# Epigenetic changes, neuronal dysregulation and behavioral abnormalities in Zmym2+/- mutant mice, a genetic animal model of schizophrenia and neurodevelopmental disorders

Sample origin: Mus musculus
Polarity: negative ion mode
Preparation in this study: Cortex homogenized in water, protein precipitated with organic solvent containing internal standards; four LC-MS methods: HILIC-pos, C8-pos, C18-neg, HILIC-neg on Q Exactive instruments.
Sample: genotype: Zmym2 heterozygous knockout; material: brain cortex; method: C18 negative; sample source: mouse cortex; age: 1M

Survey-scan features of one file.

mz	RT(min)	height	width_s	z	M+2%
96.960	8.67	1.2e7	5	-	-
96.960	8.75	1.3e7	4	-	-
146.966	8.80	7.6e6	2	-	-
96.960	8.80	1.3e7	2	-	-
146.966	8.81	7.8e6	2	-	-
96.960	8.83	1.3e7	5	-	-
96.960	8.90	1.3e7	4	-	-
146.966	8.95	7.9e6	10	-	-
96.960	8.96	1.3e7	2	-	-
96.960	8.99	1.2e7	5	-	-
146.966	9.02	7.7e6	4	-	-
96.960	9.10	1.2e7	2	-	-
96.960	9.12	1.1e7	1	-	-
146.966	9.15	8.0e6	3	-	-
96.960	9.22	1.2e7	3	-	-
457.150	9.26	6.0e6	3	1	5
96.960	9.28	1.2e7	3	-	-
146.966	9.28	8.1e6	6	-	-
146.966	9.31	8.1e6	4	-	-
96.960	9.32	1.2e7	4	-	-
146.966	9.39	7.8e6	3	-	-
96.960	9.40	1.1e7	4	-	-
146.966	9.43	7.9e6	2	-	-
96.960	9.47	1.2e7	3	-	-
146.966	9.47	7.9e6	5	-	-
146.966	9.56	8.0e6	2	-	-
96.960	9.58	1.0e7	1	-	-
96.960	9.60	1.2e7	2	-	-
96.960	9.61	1.1e7	4	-	-
146.966	9.66	8.2e6	7	1	-
96.960	9.68	1.1e7	3	-	-
146.966	9.68	8.3e6	2	-	-
347.222	9.72	4.7e6	3	1	3
96.960	9.73	1.1e7	2	-	-
146.966	9.76	8.3e6	3	-	-
146.966	9.78	8.3e6	5	-	-
96.960	9.84	1.0e7	3	-	-
96.960	9.85	9.3e6	2	-	-
146.966	9.96	8.1e6	4	-	-
96.960	9.96	1.0e7	2	-	-
96.960	10.01	1.1e7	4	-	-
212.075	10.01	5.6e6	779	-	-
146.966	10.03	8.6e6	3	-	-
96.960	10.06	1.0e7	2	-	-
146.966	10.10	8.0e6	3	1	-
96.960	10.18	1.0e7	4	-	-
96.960	10.24	1.0e7	2	-	-
146.966	10.25	8.2e6	7	-	-
96.960	10.30	9.7e6	5	-	-
146.966	10.33	8.0e6	6	-	-
96.960	10.35	9.4e6	3	-	-
96.960	10.43	9.1e6	3	-	-
146.966	10.47	8.5e6	4	-	-
96.960	10.50	9.6e6	9	-	-
279.196	10.59	4.9e6	3	1	1
96.960	10.62	8.5e6	1	-	-
96.960	10.63	9.5e6	3	-	-
146.966	10.63	8.2e6	6	1	-
96.960	10.65	8.4e6	2	-	-
146.966	10.68	8.2e6	1	1	-
146.966	10.75	7.9e6	1	-	-
96.960	10.76	9.0e6	7	-	-
146.966	10.80	8.1e6	3	-	-
524.277	10.89	2.0e7	3	1	6
96.960	10.89	8.7e6	7	-	-
500.277	10.91	1.0e7	3	1	5
612.329	10.94	3.8e6	3	1	6
588.329	10.95	6.3e6	3	1	6
96.960	11.03	7.9e6	1	-	-
96.960	11.04	8.3e6	8	-	-
109.004	11.05	3.2e6	46	-	-
592.264	11.07	3.4e6	3	1	6
524.277	11.07	8.0e7	3	1	6
500.278	11.10	3.8e7	3	1	5
612.329	11.12	8.5e6	3	1	7
588.329	11.15	1.1e7	3	1	7
96.960	11.16	7.6e6	1	-	-
96.960	11.18	8.3e6	3	-	-
146.966	11.20	8.8e6	34	-	-
452.278	11.25	5.3e6	3	1	4
96.960	11.28	7.7e6	1	-	-
540.330	11.31	2.7e7	3	1	5
96.960	11.33	7.6e6	4	-	-
146.966	11.41	8.0e6	11	-	-
116.928	11.49	2.4e7	82	-	-
452.278	11.52	3.7e7	3	1	4
540.330	11.58	1.1e8	4	1	6
480.308	11.58	5.2e6	4	1	4
554.345	11.58	5.1e6	3	1	6
530.301	11.58	3.8e6	4	1	28
557.319	11.58	9.8e6	4	1	5
612.259	11.58	4.5e6	4	1	10
608.316	11.58	3.8e6	4	1	7
96.960	11.62	6.7e6	4	-	-
96.960	11.66	6.6e6	1	-	-
478.293	11.67	4.5e6	3	1	3
96.960	11.69	6.4e6	1	-	-
96.960	11.70	6.6e6	3	-	-
566.345	11.73	9.4e6	3	1	6
96.960	11.82	6.6e6	5	-	-
96.960	11.85	6.2e6	2	-	-
146.966	11.85	6.9e6	78	-	-
96.960	11.89	6.4e6	7	-	-
319.227	11.91	4.0e6	3	1	3
478.293	11.92	2.1e7	3	1	4
436.283	11.93	1.6e7	3	1	3
109.004	11.97	4.4e6	64	-	-
566.345	11.97	3.5e7	3	1	6
583.335	11.97	3.6e6	3	1	5
96.960	12.02	5.1e6	1	-	-
528.308	12.11	7.1e6	3	1	6
96.960	12.12	6.1e6	7	-	-
96.960	12.28	5.9e6	3	-	-
462.298	12.30	5.2e6	6	1	4
96.960	12.35	5.2e6	2	-	-
96.960	12.43	4.9e6	1	-	-
96.960	12.45	4.9e6	2	-	-
96.960	12.47	5.0e6	2	-	-
96.960	12.51	5.0e6	1	-	-
96.960	12.53	4.8e6	2	-	-
96.960	12.55	4.9e6	1	-	-
96.960	12.61	5.2e6	3	-	-
480.309	12.65	9.3e6	3	1	4
109.004	12.65	4.7e6	35	-	-
96.960	12.69	4.9e6	3	-	-
96.960	12.70	4.7e6	5	-	-
568.361	12.71	4.8e6	3	1	6
109.004	12.73	4.3e6	1	-	-
96.960	12.79	4.7e6	2	-	-
96.960	12.82	4.7e6	3	-	-
96.960	12.87	4.2e6	1	-	-
250.144	12.87	3.6e6	3	1	2
480.309	12.93	4.3e7	3	1	4
96.960	12.95	3.8e6	1	-	-
568.361	12.99	3.1e7	3	1	6
585.351	12.99	3.2e6	3	1	5
96.960	13.01	4.1e6	4	-	-
96.960	13.04	4.0e6	1	-	-
276.160	13.04	4.2e6	3	1	1
96.960	13.10	4.1e6	5	-	-
96.960	13.21	3.9e6	4	-	-
804.575	13.21	3.6e6	115	1	14
96.960	13.25	3.8e6	3	-	-
96.960	13.29	3.8e6	1	-	-
106.041	13.30	3.7e6	1	1	-
96.960	13.30	3.7e6	3	-	-
464.314	13.35	7.1e6	4	1	-
96.960	13.40	3.5e6	3	-	-
96.960	13.46	3.3e6	4	-	-
96.960	13.56	3.2e6	11	-	-
109.004	13.66	7.2e6	59	-	-
106.041	13.81	4.1e6	2	-	-
301.217	13.82	5.5e6	3	1	2
106.041	13.95	7.1e6	2	1	-
106.041	13.99	5.0e6	2	1	-
227.201	14.04	6.3e6	3	1	1
106.041	14.07	6.6e6	2	1	-
106.041	14.14	7.5e6	1	-	-
106.041	14.16	1.5e7	1	1	-
327.233	14.32	2.0e8	3	1	3
134.894	14.32	5.9e6	1	-	-
395.219	14.32	4.3e6	4	1	4
655.472	14.32	4.1e6	2	1	12
253.217	14.35	9.3e6	4	1	-
106.041	14.36	7.0e6	1	-	-
106.041	14.39	1.4e7	1	1	-
106.041	14.44	1.6e7	2	1	-
371.220	14.49	3.2e6	2	1	3
117.928	14.49	3.8e6	176	-	-
303.233	14.51	2.5e8	4	1	3
388.210	14.51	3.1e6	4	1	-
403.157	14.51	7.8e6	2	1	3
607.471	14.51	7.6e6	3	1	8
106.041	14.53	1.3e7	2	1	-
134.894	14.53	8.7e6	4	-	-
117.929	14.53	4.7e6	3	-	-
121.999	14.54	3.3e6	13	-	-
106.041	14.63	1.6e7	1	1	-
279.232	14.67	2.8e7	3	1	2
106.041	14.68	8.7e6	1	1	-
106.041	14.69	1.6e7	2	1	-
329.248	14.70	3.4e6	3	-	-
150.997	14.75	3.2e6	26	-	-
106.041	14.75	2.0e7	1	1	-
116.928	14.78	5.7e7	20	-	-
109.004	14.78	2.7e7	20	-	-
150.997	14.78	3.8e6	6	-	-
106.041	14.84	1.6e7	1	1	-
150.997	14.86	3.5e6	1	-	-
106.041	14.97	7.1e6	1	1	-
150.997	14.98	4.5e6	7	-	-
117.928	14.99	6.9e6	63	-	-
305.248	15.01	4.7e6	3	1	-
134.894	15.04	7.6e6	2	-	-
150.997	15.04	5.1e6	4	-	-
134.895	15.05	5.7e6	3	-	-
109.004	15.07	3.7e7	17	-	-
106.041	15.07	1.2e7	2	1	-
151.014	15.13	9.0e6	36	-	-
150.997	15.13	6.0e6	5	-	-
